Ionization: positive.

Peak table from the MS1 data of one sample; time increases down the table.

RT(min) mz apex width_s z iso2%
7.54 613.309 4.5e1 5 - -
7.54 354.245 4.1e1 3 - -
7.54 150.142 1.7e1 4 - -
7.55 308.096 2.5e1 6 - -
7.55 426.174 2.0e1 4 - -
7.55 324.094 1.5e1 5 - -
7.56 354.240 5.0e1 6 - -
7.56 147.122 4.9e1 8 - -
7.57 133.103 2.6e1 5 - -
7.58 376.313 3.0e1 5 - -
7.58 713.415 2.4e1 4 - -
7.58 123.120 1.5e1 6 - -
7.61 253.078 1.5e1 9 - -
7.62 362.299 4.5e1 5 - -
7.62 389.169 3.3e1 5 - -
7.62 151.118 1.8e1 9 - -
7.63 685.455 6.2e1 6 - -
7.63 278.228 6.1e1 7 - -
7.63 159.121 5.3e1 9 - -
7.63 508.381 1.5e1 4 - -
7.64 362.294 4.3e1 10 - -
7.64 167.149 3.7e1 6 - -
7.64 683.475 3.5e1 3 - -
7.64 597.316 2.5e1 6 - -
7.64 489.367 2.4e1 3 - -
7.64 313.250 2.1e1 4 - -
7.64 427.176 1.7e1 5 - -
7.64 722.424 1.4e1 3 - -
7.64 135.120 5.1e1 6 - -
7.64 369.206 4.8e1 6 - -
7.64 133.106 4.6e1 10 - -
7.64 720.412 4.3e1 4 - -
7.64 596.326 3.9e1 3 1 -
7.64 171.109 3.3e1 4 - -
7.64 1097.553 3.0e1 3 - -
7.64 607.465 2.3e1 4 - -
7.64 625.472 1.6e1 2 - -
7.65 177.130 6.2e1 9 - -
7.65 712.406 4.9e1 3 - -
7.65 481.320 4.5e1 7 - -
7.65 569.364 4.3e1 4 - -
7.65 603.333 2.9e1 4 - -
7.65 301.258 2.5e1 4 - -
7.66 480.223 2.9e1 4 - -
7.66 151.112 2.2e1 6 - -
7.66 612.296 2.1e1 2 - -
7.66 107.089 1.6e1 4 - -
7.66 496.216 1.5e1 6 - -
7.67 257.231 1.9e1 2 - -
7.68 198.161 2.1e1 3 - -
7.70 280.098 2.4e1 6 - -
7.70 309.113 2.4e1 6 - -
7.70 310.100 2.2e1 3 - -
7.70 227.132 2.0e1 5 - -
7.70 237.154 3.0e1 7 - -
7.71 268.086 2.8e1 7 - -
7.71 239.074 2.7e1 5 - -
7.71 123.086 1.5e1 9 - -
7.72 119.088 4.5e1 9 - -
7.72 600.305 2.3e1 5 - -
7.72 215.173 1.6e1 5 - -
7.73 749.308 3.4e1 6 - -
7.74 137.137 5.1e1 10 - -
7.74 273.088 3.6e1 8 - -
7.74 750.317 3.1e1 3 - -
7.74 452.229 3.0e1 5 - -
7.74 752.318 2.1e1 5 - -
7.75 453.284 5.4e1 5 - -
7.75 105.074 2.5e1 10 - -
7.75 536.161 2.4e1 4 - -
7.75 139.993 1.6e1 6 - -
7.75 121.102 3.1e1 2 - -
7.75 272.092 1.6e1 5 - -
7.80 128.955 5.7e1 12 - -
7.81 100.509 1.8e1 11 - -
7.81 186.963 5.1e1 4 - -
7.81 158.008 1.7e1 11 - -
7.82 171.997 1.5e1 7 - -
7.83 130.013 1.5e1 14 - -
7.84 115.969 2.0e1 8 - -
7.86 186.960 5.0e1 3 - -
7.86 532.298 1.6e1 5 - -
7.87 158.011 2.4e1 4 - -
7.89 141.963 4.6e1 36 - -
7.89 680.283 2.1e1 5 - -
7.91 112.018 4.4e1 19 - -
7.92 115.966 2.3e1 6 - -
7.92 682.279 1.7e1 7 - -
7.92 111.524 1.5e1 5 - -
7.93 531.305 4.3e1 7 - -
7.93 513.293 2.0e1 6 1 -
7.94 128.956 6.0e1 10 - -
7.94 111.986 1.9e1 7 - -
7.96 682.283 1.8e1 3 - -
7.97 680.270 2.5e1 6 - -
7.97 145.935 1.6e1 6 - -
7.98 257.231 5.7e1 10 - -
7.99 302.264 2.2e1 4 - -
8.00 602.355 4.7e1 4 - -
8.00 607.312 3.9e1 7 - -
8.00 505.281 2.7e1 6 - -
8.00 115.969 2.2e1 5 - -
8.00 158.005 1.9e1 3 - -
8.01 169.982 2.6e1 17 - -
8.01 299.238 2.2e1 4 - -
8.01 139.990 2.0e1 5 - -
8.01 583.323 1.4e1 5 - -
8.02 186.963 5.6e1 11 - -
8.02 283.247 3.6e1 13 - -
8.03 547.297 3.5e1 6 - -
8.03 299.244 3.5e1 9 - -
8.03 636.240 2.6e1 5 - -
8.03 130.012 1.9e1 9 - -
8.03 485.293 1.9e1 9 - -
8.03 273.227 1.4e1 7 - -
8.04 172.000 1.9e1 5 - -
8.06 139.994 1.8e1 5 - -
8.07 186.960 5.1e1 9 - -
8.09 110.020 3.0e1 38 - -
8.14 158.008 2.7e1 12 - -
8.15 100.511 1.9e1 7 - -
8.16 241.890 1.6e1 8 - -
8.16 467.290 1.6e1 9 - -
8.19 154.995 2.3e1 13 - -
8.19 159.970 1.6e1 5 - -
8.20 115.968 2.8e1 32 - -
8.21 111.987 2.7e1 19 - -
8.21 169.984 1.8e1 4 - -
8.22 154.992 2.3e1 9 - -
8.23 128.955 5.9e1 41 - -
8.24 143.966 1.7e1 5 - -
8.26 158.010 2.0e1 6 - -
8.28 186.964 5.6e1 13 - -
8.30 228.201 5.0e1 13 - -
8.30 156.973 1.7e1 8 - -
8.31 111.990 2.1e1 6 - -
8.35 467.289 1.6e1 5 - -
8.35 139.992 2.0e1 11 - -
8.35 111.521 1.9e1 15 - -
8.36 141.966 4.2e1 2 - -
8.41 159.970 1.6e1 6 - -
8.41 111.525 1.5e1 9 - -
8.44 169.980 1.6e1 4 - -
8.45 172.000 1.6e1 8 - -
8.47 141.962 3.5e1 7 - -
8.47 241.888 1.5e1 6 - -
8.50 128.953 5.7e1 4 - -
8.50 467.276 2.5e1 4 - -
8.50 182.993 1.7e1 4 - -
8.51 110.020 3.4e1 13 - -
8.52 141.965 4.2e1 17 - -
8.52 154.997 2.6e1 18 - -
8.52 241.893 1.6e1 8 - -
8.58 145.936 1.9e1 5 - -
8.59 186.963 5.3e1 15 - -
8.59 111.986 3.2e1 20 - -
8.59 112.962 1.5e1 5 - -
8.60 265.112 2.3e1 9 - -
8.60 115.966 1.9e1 8 - -
8.60 241.896 1.6e1 6 - -
8.63 169.983 1.7e1 13 - -
8.63 100.511 1.7e1 4 - -
8.65 111.523 1.8e1 15 - -
8.65 130.013 1.5e1 25 - -
8.67 449.275 1.7e1 9 - -
8.69 111.984 2.4e1 9 - -
8.69 100.509 1.7e1 5 - -
8.72 184.988 2.2e1 8 - -
8.73 467.285 1.9e1 8 - -
8.74 115.970 2.3e1 9 - -
8.74 139.992 2.2e1 20 - -
8.74 449.268 1.8e1 13 - -
8.74 265.115 2.3e1 4 - -
8.74 112.963 1.5e1 7 - -
8.77 139.994 1.9e1 8 - -
8.79 112.018 5.0e1 61 - -
8.79 100.512 2.1e1 5 - -
8.83 112.967 1.9e1 4 - -
8.83 449.278 1.5e1 9 - -
8.84 288.292 1.4e1 7 - -
8.85 182.978 1.8e1 4 - -
8.85 169.984 2.6e1 18 - -
8.88 139.990 2.0e1 13 - -
8.88 171.998 1.7e1 6 - -
8.89 111.988 2.2e1 8 - -
8.89 169.980 1.8e1 6 - -
8.90 258.892 1.4e1 7 - -
8.90 467.285 2.2e1 4 - -
8.92 158.003 2.0e1 5 - -
8.93 100.512 2.4e1 9 - -
8.94 158.008 2.6e1 20 - -
8.94 111.523 2.0e1 26 - -
8.94 115.967 1.9e1 18 - -
8.96 141.966 4.7e1 7 - -
8.96 130.013 1.6e1 11 - -
8.97 100.509 1.5e1 9 - -
9.00 475.261 1.8e1 5 - -
9.01 419.232 3.4e1 5 - -
9.01 143.964 1.5e1 9 - -
9.01 487.116 1.5e1 4 - -
9.02 488.274 1.8e1 4 - -
9.02 489.120 1.6e1 6 - -
9.07 158.004 2.3e1 6 - -
9.08 433.246 4.6e1 19 - -
9.08 405.220 2.2e1 5 - -
9.11 267.131 4.8e1 4 - -
9.12 474.258 5.8e1 4 - -
9.12 143.961 1.6e1 7 - -
9.13 433.251 4.8e1 14 - -
9.15 139.994 2.3e1 5 - -
9.17 141.962 4.2e1 13 - -
9.17 425.144 3.9e1 6 - -
9.17 417.242 1.4e1 7 - -
9.18 169.984 1.9e1 3 - -
9.18 106.079 1.5e1 6 - -
9.18 405.215 2.9e1 7 - -
9.18 369.170 2.6e1 6 - -
9.20 267.128 5.5e1 7 - -
9.20 795.336 1.8e1 4 1 -
9.21 790.390 6.4e1 7 - -
9.21 419.234 5.0e1 12 - -
9.21 281.107 3.1e1 7 - -
9.21 489.118 2.5e1 6 - -
9.22 425.136 4.2e1 4 - -
9.23 488.266 2.1e1 5 - -
9.24 143.967 1.6e1 6 - -
9.26 288.293 3.0e1 6 - -
9.26 111.983 1.9e1 8 - -
9.27 141.967 5.1e1 7 - -
9.28 115.966 2.0e1 8 - -
9.29 169.979 1.5e1 6 - -
9.32 186.962 5.6e1 18 - -
9.32 141.962 3.9e1 5 - -
9.33 115.970 2.6e1 23 - -
9.36 171.999 1.5e1 8 - -
9.38 184.989 1.7e1 5 - -
9.39 154.996 2.5e1 15 - -
9.39 111.524 1.6e1 5 - -
9.39 418.241 1.5e1 5 - -
9.40 115.966 1.8e1 4 - -
9.42 141.959 3.7e1 3 - -
9.44 111.988 2.7e1 29 - -
9.45 169.983 1.9e1 6 - -
9.45 130.012 1.5e1 21 - -
9.47 186.960 5.8e1 5 - -
9.47 145.942 1.5e1 5 - -
9.47 337.276 1.4e1 6 - -
9.48 241.890 2.3e1 13 - -
9.50 158.010 2.0e1 5 - -
9.51 417.247 1.6e1 9 - -
9.52 141.000 1.5e1 5 - -
9.55 184.986 1.9e1 6 - -
9.59 111.986 2.5e1 21 - -
9.61 115.972 2.0e1 10 - -
9.61 112.960 1.7e1 6 - -
9.62 186.963 5.6e1 27 - -
9.62 111.523 1.7e1 19 - -
9.63 158.005 1.8e1 7 - -
9.67 141.963 4.1e1 21 - -
9.67 139.992 3.0e1 31 - -
9.67 158.010 2.2e1 9 - -
9.67 169.985 1.8e1 8 - -
9.67 241.887 1.4e1 5 - -
9.68 275.209 1.5e1 8 - -
9.69 130.972 4.9e1 4 - -
9.71 112.965 1.7e1 3 - -
9.73 159.966 1.6e1 3 - -
9.74 183.083 2.8e1 4 - -
9.75 130.970 5.3e1 53 - -
9.78 158.008 2.1e1 15 - -
9.78 241.892 1.8e1 7 - -
9.78 182.991 1.6e1 4 - -
9.78 165.991 1.5e1 11 - -
9.80 417.246 1.8e1 7 - -
9.82 154.995 2.2e1 6 - -
9.82 241.886 1.5e1 6 - -
9.88 1179.653 1.6e1 5 - -
9.89 112.964 1.6e1 4 - -
9.91 461.286 1.8e1 6 - -
9.92 113.017 1.5e1 10 - -
9.93 143.966 1.9e1 12 - -
9.94 111.984 2.1e1 4 - -
9.94 183.086 4.5e1 9 - -
9.96 1179.384 2.2e1 6 - -
9.97 416.220 1.7e1 9 - -
9.97 145.935 1.6e1 3 - -
9.98 141.964 4.4e1 26 - -
9.98 460.274 3.6e1 15 1 -
10.02 115.969 2.7e1 43 - -
10.02 417.243 1.6e1 5 - -
10.04 139.989 3.2e1 7 - -
10.05 139.993 2.8e1 14 - -
10.09 111.989 2.5e1 10 - -
10.10 169.980 1.4e1 6 - -
10.13 446.262 3.8e1 14 - -
10.14 346.299 4.7e1 4 - -
10.15 143.964 1.6e1 3 - -
10.15 156.972 1.5e1 5 - -
10.16 695.414 1.7e1 3 - -
10.16 497.323 2.6e1 6 - -
10.16 659.368 2.2e1 7 - -
10.18 353.274 6.1e1 4 - -
10.18 337.250 3.6e1 7 - -
10.18 367.151 2.9e1 9 - -
10.18 112.959 1.6e1 4 - -
10.19 460.279 4.7e1 3 - -
10.19 360.320 3.4e1 11 - -
10.21 730.298 2.4e1 6 - -
10.21 143.968 1.5e1 4 - -
10.22 416.223 2.4e1 5 - -
10.22 158.008 2.8e1 17 - -
10.24 731.307 1.6e1 2 - -
10.24 404.346 1.5e1 4 - -
10.25 169.986 1.5e1 5 - -
10.26 659.381 2.6e1 4 - -
10.27 135.120 2.8e1 17 - -
10.27 347.310 1.6e1 8 - -
10.27 376.316 1.5e1 6 - -
10.29 191.187 2.2e1 5 - -
10.30 154.993 2.6e1 5 - -
10.30 158.006 2.3e1 12 - -
10.31 111.521 2.6e1 7 - -
10.32 731.290 1.8e1 6 - -
10.33 337.244 3.8e1 8 - -
10.33 335.258 2.4e1 6 - -
10.34 519.331 4.8e1 6 - -
10.35 184.990 2.2e1 18 - -
10.37 731.312 2.0e1 6 - -
10.38 186.961 3.9e1 12 - -
10.40 390.326 3.7e1 20 - -
10.40 115.968 2.0e1 13 - -
10.41 140.998 1.7e1 4 - -
10.42 186.965 3.9e1 13 - -
10.43 366.154 5.0e1 12 - -
10.43 569.245 1.9e1 8 - -
10.44 677.383 2.8e1 6 - -
10.44 404.346 2.7e1 8 - -
10.44 477.279 1.6e1 3 1 -
10.44 704.328 3.6e1 4 2 -
10.44 705.831 3.1e1 3 - -
10.44 115.966 1.9e1 7 - -
10.45 355.287 2.6e1 4 - -
10.45 1032.545 2.5e1 17 - -
10.45 516.325 1.6e1 6 - -
10.46 659.377 5.4e1 9 - -
10.46 515.332 4.4e1 4 - -
10.46 368.149 4.0e1 8 - -
10.46 130.974 3.4e1 5 - -
10.46 696.399 2.7e1 6 - -
10.46 660.367 2.4e1 4 - -
10.46 706.846 1.9e1 7 - -
10.47 705.331 4.2e1 7 - -
10.47 571.245 1.7e1 4 - -
10.48 700.370 5.9e1 6 - -
10.48 733.298 2.1e1 7 - -
10.49 111.523 2.1e1 16 - -
10.49 154.997 1.8e1 5 - -
10.50 241.893 2.2e1 6 - -
10.51 143.964 1.9e1 6 - -
10.51 158.007 1.6e1 3 - -
10.52 141.000 1.7e1 6 - -
10.53 139.989 4.1e1 11 - -
10.53 715.329 1.5e1 3 - -
10.54 243.220 1.9e1 3 - -
10.54 336.265 1.6e1 3 - -
10.55 516.335 1.9e1 10 - -
10.55 367.647 2.4e1 5 - -
10.55 696.415 2.0e1 4 - -
10.56 595.287 1.4e1 5 - -
10.57 492.280 4.5e1 7 - -
10.57 368.155 4.2e1 5 1 -
10.57 111.983 1.8e1 4 - -
10.58 700.374 5.3e1 2 1 -
10.58 336.271 1.5e1 3 - -
10.59 733.306 2.8e1 6 - -
10.59 367.647 2.4e1 5 - -
10.60 115.968 2.1e1 14 - -
10.60 286.626 1.8e1 5 - -
10.61 286.630 2.1e1 5 - -
10.63 367.155 6.2e1 6 - -
10.63 141.965 4.0e1 12 - -
10.63 659.364 3.8e1 7 - -
10.63 701.355 3.8e1 4 - -
10.63 412.215 1.6e1 4 - -
10.64 733.296 3.2e1 11 - -
10.64 706.347 2.4e1 10 - -
10.64 275.208 1.9e1 7 - -
10.64 702.339 1.7e1 7 - -
10.64 262.231 1.5e1 6 - -
10.66 243.219 2.3e1 8 - -
10.66 705.337 4.1e1 6 1 -
10.66 368.147 3.8e1 4 2 -
10.67 696.413 3.6e1 5 - -
10.67 704.334 3.4e1 6 - -
10.67 677.384 3.2e1 3 - -
10.67 521.289 3.0e1 3 - -
10.67 516.325 1.8e1 4 - -
10.67 158.003 1.8e1 4 - -
10.69 704.848 2.1e1 6 - -
10.69 309.215 2.0e1 5 - -
